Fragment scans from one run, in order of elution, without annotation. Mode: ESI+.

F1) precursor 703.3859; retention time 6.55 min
104.108 [3]
184.073 [11]
513.305 [3]
518.321 [3]
541.332 [8]
644.010 [3]
647.245 [7]
703.386 [100]

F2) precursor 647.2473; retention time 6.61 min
184.074 [7]
185.077 [2]
270.986 [3]
288.995 [2]
647.248 [100]

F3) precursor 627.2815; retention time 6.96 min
184.073 [4]
212.983 [4]
230.990 [3]
249.003 [6]
401.267 [100]
402.270 [33]
403.272 [6]
443.277 [3]
515.322 [10]
624.032 [35]
625.036 [8]
627.285 [9]

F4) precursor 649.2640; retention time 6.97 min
184.074 [3]
270.985 [4]
345.021 [3]
347.099 [1]
515.314 [1]
649.263 [100]

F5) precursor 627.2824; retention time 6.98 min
249.003 [4]
401.266 [100]
402.270 [22]
515.320 [3]
624.031 [18]
625.041 [3]
627.280 [7]

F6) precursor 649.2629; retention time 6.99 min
184.075 [5]
270.985 [5]
345.024 [2]
515.316 [2]
649.263 [100]

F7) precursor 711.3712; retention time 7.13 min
184.074 [100]
185.078 [7]
353.270 [6]
409.148 [9]
543.298 [5]
544.291 [7]
601.259 [11]
711.372 [61]

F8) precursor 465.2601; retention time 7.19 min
98.985 [6]
155.011 [19]
294.316 [100]
295.321 [23]
311.262 [5]
312.257 [5]
312.330 [18]
313.329 [6]
449.320 [5]
463.307 [9]

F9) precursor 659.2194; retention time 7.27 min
184.074 [6]
541.336 [3]
601.262 [100]
602.269 [33]
603.267 [10]

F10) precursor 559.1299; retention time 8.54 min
184.888 [9]
559.130 [100]

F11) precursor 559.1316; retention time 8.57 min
184.889 [6]
346.783 [5]
559.132 [100]

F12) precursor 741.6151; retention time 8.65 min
116.071 [8]
184.074 [7]
247.239 [2]
265.252 [5]
378.299 [6]
379.298 [2]
380.316 [36]
381.321 [9]
382.329 [4]
439.392 [6]
440.396 [2]
739.597 [2]
741.614 [100]

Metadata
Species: Kyphosus hawaiiensis
Instrument: maXis
Preparation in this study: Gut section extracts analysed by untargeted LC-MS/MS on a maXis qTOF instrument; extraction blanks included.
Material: stomach
Setting: farmed
Treatment: Gracilaria diet
Project: Kyphosid gut samples from Kona monodiet trials Feb 2020
